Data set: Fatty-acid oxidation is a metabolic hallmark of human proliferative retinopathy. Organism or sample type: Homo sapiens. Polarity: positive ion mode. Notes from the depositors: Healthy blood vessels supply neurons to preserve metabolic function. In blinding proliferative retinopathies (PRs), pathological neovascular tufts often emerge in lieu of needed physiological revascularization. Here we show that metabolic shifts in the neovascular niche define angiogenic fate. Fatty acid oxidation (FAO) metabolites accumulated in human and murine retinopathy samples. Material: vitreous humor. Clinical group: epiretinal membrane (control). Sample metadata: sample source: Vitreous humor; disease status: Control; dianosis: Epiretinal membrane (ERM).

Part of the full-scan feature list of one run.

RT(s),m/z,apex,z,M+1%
219,114.091,3.7e6,1,7
221,114.091,3.7e6,-,-
221,247.093,1.7e6,-,-
222,115.050,3.4e6,1,4
227,153.041,1.3e6,-,-
238,151.096,2.6e6,-,-
240,211.189,1.4e6,-,-
241,151.096,2.7e6,1,7
242,211.189,2.3e6,1,10
249,140.107,2.4e6,-,-
252,169.036,1.0e7,-,-
253,179.045,2.5e6,1,8
253,198.185,2.1e6,-,-
253,245.077,1.3e7,1,10
253,209.056,1.0e7,-,-
253,155.045,3.5e6,1,6
254,158.027,4.0e6,-,-
256,366.067,2.8e6,-,-
256,154.061,1.6e6,1,7
257,169.036,3.3e7,-,-
259,140.107,3.1e6,-,-
260,169.036,3.3e7,1,6
260,153.066,2.4e6,-,-
262,140.107,3.3e6,-,-
262,195.123,1.7e6,1,9
263,214.090,2.5e7,1,0
263,158.027,5.3e6,-,-
264,153.066,1.6e7,1,7
264,158.027,5.2e6,-,-
264,100.076,4.2e6,-,-
265,130.159,3.8e6,-,-
266,100.076,4.9e6,1,5
267,140.107,3.2e6,-,-
269,130.159,8.4e6,-,-
270,134.045,3.9e6,-,-
270,176.055,2.9e6,1,6
270,158.045,2.5e6,1,6
273,134.045,3.5e6,1,4
275,198.185,2.0e6,-,-
276,130.159,1.6e7,-,-
276,139.050,2.4e6,1,7
276,74.096,2.2e6,-,-
276,158.027,5.4e6,-,-
276,130.050,5.1e6,-,-
276,140.107,4.4e6,1,8
276,85.028,2.8e6,-,-
277,265.118,2.0e7,1,14
277,285.160,1.9e7,1,18
277,127.039,1.5e6,-,-
278,332.331,1.4e6,-,-
278,130.050,5.9e6,1,5
278,74.096,2.1e6,-,-
279,265.118,2.2e7,-,-
279,198.185,2.0e6,-,-
279,248.092,1.4e6,1,14
280,130.159,2.1e7,1,0
280,131.162,1.9e6,1,4
280,127.039,1.5e6,1,8
280,145.050,1.3e6,1,6
280,97.028,1.3e6,1,5
281,158.027,6.2e6,-,-
281,168.032,2.4e6,-,-
281,198.043,2.4e6,-,-
281,276.075,1.9e6,1,7
281,198.097,1.8e6,-,-
283,118.065,1.8e6,1,11
284,331.105,2.4e6,1,12
285,198.185,2.1e6,-,-
285,158.027,7.3e6,1,6
286,214.090,3.3e7,1,11
286,144.066,1.5e6,-,-
287,180.065,3.3e6,1,8
287,141.000,2.2e6,-,-
289,198.097,2.7e6,-,-
289,144.066,2.1e6,1,6
289,180.087,1.8e6,1,6
289,137.046,2.1e6,-,-
290,144.066,2.0e6,1,7
291,203.053,1.7e7,1,6
291,158.027,7.0e6,-,-
292,130.159,3.2e6,-,-
292,141.000,2.1e6,-,-
293,137.046,3.1e7,1,6
293,239.149,2.8e6,1,10
293,83.060,2.2e6,1,5
294,137.046,3.2e7,1,6
294,271.092,4.1e6,1,11
294,159.028,4.1e6,1,7
294,171.149,2.2e6,-,-
295,141.000,2.1e6,1,7
296,291.070,2.4e6,1,10
297,263.074,3.1e6,1,8
298,141.000,2.0e6,-,-
303,153.066,3.4e6,1,14
303,110.020,1.7e6,-,-
304,144.982,2.0e6,-,-
304,141.000,2.0e6,-,-
305,153.066,1.1e7,1,8
305,130.159,3.4e6,-,-
305,198.185,2.4e6,-,-
305,175.048,1.7e6,1,7
306,136.039,1.6e6,1,6
306,154.050,1.5e6,1,7
307,158.027,6.7e6,-,-
307,118.065,1.6e6,-,-
308,130.159,3.3e6,-,-
309,182.985,2.5e6,-,-
310,158.027,5.8e6,-,-
311,144.982,2.2e6,-,-
314,158.027,5.5e6,-,-
314,182.985,3.2e6,1,5
314,141.959,2.2e6,-,-
316,141.000,1.8e6,-,-
317,283.175,2.3e6,1,11
318,451.164,1.6e6,1,20
320,130.159,3.0e6,-,-
322,228.178,7.3e6,-,-
322,144.982,2.5e6,-,-
322,209.165,1.5e6,-,-
323,118.065,1.4e6,-,-
324,227.175,1.9e8,1,13
324,209.165,3.2e6,1,10
324,249.157,3.0e6,1,12
324,118.065,1.5e6,-,-
326,83.060,1.9e6,-,-
326,141.000,1.6e6,-,-
328,182.985,8.2e6,1,4
328,141.959,5.7e6,1,3
328,98.512,3.2e6,-,-
328,130.159,2.7e6,-,-
328,172.956,1.8e6,-,-
329,158.027,5.3e6,-,-
329,205.068,1.2e7,1,6
329,244.079,2.3e6,1,8
331,364.121,1.1e7,-,-
331,203.053,3.0e6,-,-
331,152.071,2.5e6,-,-
331,144.065,1.7e6,-,-
331,204.087,1.4e6,1,7
332,335.095,1.7e6,1,10
334,198.185,2.3e6,-,-
334,171.149,1.6e6,-,-
335,373.161,2.3e6,1,14
336,130.159,2.4e6,-,-
336,83.060,1.6e6,-,-
338,158.027,4.7e6,-,-
338,198.185,2.4e6,-,-
340,344.228,1.7e6,1,13
340,140.107,2.1e6,1,8
341,298.347,1.7e6,1,20
341,364.121,3.1e6,-,-
342,140.107,2.1e6,-,-
343,332.331,2.3e6,1,24
343,110.020,1.5e6,-,-
343,299.162,1.9e6,1,11
345,130.159,2.4e6,-,-
346,304.300,2.0e6,1,19
347,185.128,8.6e6,1,9
347,130.159,4.0e6,-,-
347,144.982,3.0e6,-,-
347,182.985,4.7e6,1,5
347,141.959,3.4e6,1,3
349,368.425,2.2e6,1,24
350,158.027,4.1e6,-,-
350,171.149,1.7e6,-,-
352,130.159,7.0e6,-,-
352,166.072,2.9e6,1,6
355,182.985,6.9e6,1,5
355,144.982,2.9e6,-,-
355,227.175,2.3e6,1,10
355,110.020,2.1e6,-,-
355,172.956,1.7e6,-,-
355,98.512,1.3e6,-,-
356,158.027,4.0e6,-,-
357,130.159,1.1e7,-,-
357,112.051,3.1e6,1,4
358,365.106,3.7e6,1,12
358,388.254,1.6e6,1,16
359,214.253,8.0e6,1,14
359,230.248,3.3e6,1,15
360,182.985,3.4e6,-,-
360,141.959,2.2e6,-,-
363,126.022,5.5e6,-,-
365,130.159,2.7e7,1,8
366,126.022,1.5e7,1,2
366,353.222,2.6e6,1,22
367,158.027,3.6e6,-,-
367,203.139,3.6e6,1,9
367,144.982,6.8e6,-,-
368,130.159,1.3e8,1,0
368,131.162,1.2e7,1,3
368,146.980,2.9e6,-,-
368,228.269,2.2e6,1,17
368,203.052,1.9e6,-,-
369,144.982,9.9e6,1,5
370,74.096,2.8e6,-,-
370,124.087,1.5e6,-,-
371,203.053,3.6e6,1,5
373,103.956,1.8e6,1,2
373,369.384,1.5e6,1,22
